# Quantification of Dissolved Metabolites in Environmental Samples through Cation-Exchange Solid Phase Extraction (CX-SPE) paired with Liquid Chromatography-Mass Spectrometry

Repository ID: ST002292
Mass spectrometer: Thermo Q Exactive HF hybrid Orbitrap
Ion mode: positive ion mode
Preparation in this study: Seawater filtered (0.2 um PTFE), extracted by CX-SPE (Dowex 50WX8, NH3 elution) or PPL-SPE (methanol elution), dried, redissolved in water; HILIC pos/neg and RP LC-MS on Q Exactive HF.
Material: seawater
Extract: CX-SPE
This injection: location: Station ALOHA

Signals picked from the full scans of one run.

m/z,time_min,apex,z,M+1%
158.027,0.04,9.2e6,1,6
141.001,0.04,2.6e6,-,-
91.055,0.04,1.5e6,-,-
83.086,0.04,4.0e5,-,-
81.071,0.04,2.1e5,-,-
149.045,0.04,1.7e5,-,-
135.117,0.04,1.7e5,-,-
159.011,0.04,1.7e5,-,-
136.022,0.05,1.9e5,-,-
88.076,0.07,3.7e7,-,-
60.045,0.07,1.7e7,1,5
90.092,0.07,1.5e7,-,-
101.071,0.07,1.3e7,-,-
85.077,0.07,9.8e6,-,-
72.081,0.07,8.9e6,1,4
112.076,0.07,6.8e6,-,-
114.092,0.07,6.0e6,1,6
70.066,0.07,4.8e6,-,-
83.061,0.07,4.8e6,-,-
74.061,0.07,4.4e6,-,-
103.087,0.07,4.1e6,-,-
231.116,0.07,3.7e6,1,12
100.113,0.07,3.7e6,-,-
86.061,0.07,3.4e6,-,-
98.097,0.07,2.9e6,-,-
61.040,0.07,2.8e6,-,-
87.056,0.07,2.1e6,-,-
102.092,0.07,1.6e6,-,-
75.056,0.07,1.4e6,-,-
228.069,0.07,1.4e6,-,-
111.056,0.07,1.2e6,-,-
118.087,0.07,1.2e6,-,-
100.076,0.07,1.2e6,-,-
89.035,0.07,1.2e6,-,-
103.051,0.07,1.1e6,-,-
210.058,0.07,7.7e5,-,-
76.040,0.07,7.7e5,-,-
230.085,0.07,7.3e5,-,-
104.071,0.07,7.0e5,-,-
84.045,0.07,6.8e5,-,-
144.138,0.07,6.6e5,-,-
102.055,0.07,6.6e5,-,-
98.061,0.07,6.3e5,-,-
100.051,0.07,6.0e5,-,-
94.066,0.07,5.9e5,-,-
163.098,0.07,5.7e5,-,-
123.092,0.07,4.8e5,-,-
115.051,0.07,4.8e5,-,-
84.081,0.07,4.3e5,-,-
116.071,0.07,4.3e5,-,-
170.027,0.07,3.5e5,-,-
144.102,0.07,3.3e5,-,-
113.098,0.07,3.1e5,-,-
96.045,0.07,2.3e5,-,-
130.050,0.07,2.3e5,-,-
226.054,0.07,2.3e5,-,-
128.071,0.07,1.7e5,-,-
124.087,0.09,1.4e7,1,6
98.072,0.09,4.2e6,-,-
99.056,0.09,2.5e6,-,-
112.051,0.09,1.7e6,-,-
125.082,0.09,1.3e6,-,-
77.039,0.09,9.2e5,-,-
149.082,0.09,6.8e5,-,-
69.045,0.09,6.6e5,-,-
71.061,0.09,6.5e5,-,-
100.040,0.09,4.6e5,-,-
111.067,0.09,3.9e5,-,-
105.045,0.09,3.4e5,-,-
97.040,0.09,2.8e5,-,-
84.056,0.10,3.8e7,-,-
85.040,0.10,2.2e7,-,-
126.066,0.10,6.1e6,-,-
81.045,0.10,3.6e6,-,-
137.082,0.10,2.9e6,-,-
120.056,0.10,2.6e6,-,-
107.061,0.10,2.1e6,-,-
68.050,0.10,1.9e6,-,-
96.056,0.10,9.6e5,-,-
66.035,0.10,3.3e5,-,-
93.045,0.10,2.6e5,-,-
95.025,0.10,2.5e5,-,-
74.097,0.12,5.2e7,1,5
167.155,0.12,1.5e6,-,-
134.118,0.12,1.4e6,-,-
226.123,0.12,4.7e5,-,-
383.400,0.12,3.0e5,-,-
67.042,0.12,2.4e5,-,-
75.094,0.12,1.7e5,-,-
118.065,0.14,2.6e6,1,8
270.148,0.14,2.0e6,1,10
149.024,0.14,1.2e6,1,8
338.342,0.14,1.0e6,-,-
60.058,0.14,4.0e5,1,8
153.090,0.14,3.7e5,-,-
177.055,0.14,3.4e5,1,11
73.040,0.14,3.0e5,-,-
396.395,0.14,2.0e5,-,-
382.130,0.15,9.7e5,1,8
74.061,0.15,6.1e5,-,-
309.041,0.18,3.4e6,1,4
441.271,0.18,2.7e5,1,24
257.153,0.18,2.6e5,-,-
354.099,0.20,7.7e5,-,-
101.071,0.25,3.5e5,-,-
118.087,0.25,2.5e5,-,-
341.104,0.25,1.9e5,-,-
128.954,0.26,3.2e5,-,-
89.108,0.26,1.9e5,-,-
212.033,0.33,1.7e5,-,-
296.046,0.35,1.5e6,-,-
128.954,0.35,3.5e5,-,-
250.051,0.35,2.6e5,1,8
62.983,0.37,1.9e5,-,-
269.035,0.44,1.7e5,-,-
101.071,0.49,2.7e5,-,-
367.094,0.65,6.7e6,-,-
125.082,0.65,4.5e5,-,-
118.087,0.65,2.3e5,-,-
60.045,0.67,3.4e5,-,-
130.159,0.67,2.6e5,-,-
128.954,0.75,2.3e5,-,-
85.077,0.95,4.2e5,-,-
103.087,0.95,1.7e5,-,-
104.071,1.00,2.5e5,-,-
445.165,1.01,4.6e5,-,-
368.099,1.14,4.2e5,-,-
214.100,1.17,2.3e5,-,-
85.077,1.19,3.7e5,-,-
453.149,1.34,1.7e5,1,36
336.196,1.39,1.2e6,1,24
440.153,1.39,5.3e5,1,25
356.132,1.39,2.3e5,-,-
721.508,1.39,2.0e5,1,51
369.218,1.41,1.8e5,-,-
311.165,1.42,3.2e5,1,25
265.159,1.42,2.0e5,-,-
247.133,1.44,4.2e5,1,19
356.222,1.45,4.2e5,1,26
293.154,1.45,2.0e5,1,24
328.101,1.47,4.7e6,1,21
386.154,1.47,3.6e5,1,30
341.186,1.49,9.6e5,1,23
280.134,1.50,5.1e6,1,18
328.191,1.50,3.2e6,1,20
283.133,1.50,3.1e6,1,20
265.123,1.50,2.8e6,1,19
237.128,1.50,2.5e6,1,18
233.118,1.50,4.6e5,1,14
292.100,1.50,3.8e5,1,17
473.265,1.50,3.0e5,1,26
305.115,1.50,2.5e5,1,31
297.149,1.50,2.1e5,-,-
279.138,1.50,1.8e5,-,-
326.175,1.52,2.4e5,-,-
342.207,1.52,2.4e5,1,20
312.254,1.52,2.3e5,1,22
267.196,1.52,2.2e5,-,-
314.085,1.52,1.7e5,-,-
263.107,1.53,2.3e5,-,-
300.159,1.55,8.6e5,1,22
219.101,1.55,5.0e5,1,15
281.118,1.55,4.0e5,1,21
287.164,1.55,2.1e5,-,-
275.164,1.55,1.9e5,-,-
342.171,1.55,1.8e5,-,-
237.091,1.56,3.2e6,1,17
255.102,1.56,2.1e6,1,19
327.207,1.56,4.9e5,1,28
261.149,1.56,3.6e5,-,-
277.084,1.56,2.9e5,1,24
269.117,1.56,2.8e5,-,-
278.212,1.56,2.7e5,1,21
312.159,1.56,2.2e5,-,-
292.191,1.56,2.2e5,1,30
334.201,1.56,2.1e5,-,-
318.207,1.56,1.8e5,-,-
332.186,1.56,1.8e5,-,-
322.202,1.56,1.8e5,-,-
356.188,1.56,1.7e5,-,-
300.069,1.58,5.2e7,1,17
358.122,1.58,3.6e6,1,20
269.154,1.58,1.6e6,1,18
314.212,1.58,7.9e5,1,22
284.222,1.58,7.0e5,1,18
322.051,1.58,5.3e5,1,18
314.175,1.58,3.6e5,-,-
264.196,1.58,3.2e5,1,18
316.191,1.58,2.9e5,1,21
273.149,1.58,2.4e5,-,-
318.170,1.58,2.0e5,-,-
320.186,1.58,1.9e5,-,-
308.186,1.58,1.9e5,-,-
292.228,1.58,1.8e5,-,-
306.206,1.58,1.8e5,-,-
330.207,1.58,1.8e5,-,-
60.045,1.59,4.3e5,-,-
206.154,1.59,3.6e5,-,-
276.196,1.59,2.8e5,1,27
259.133,1.59,2.5e5,-,-
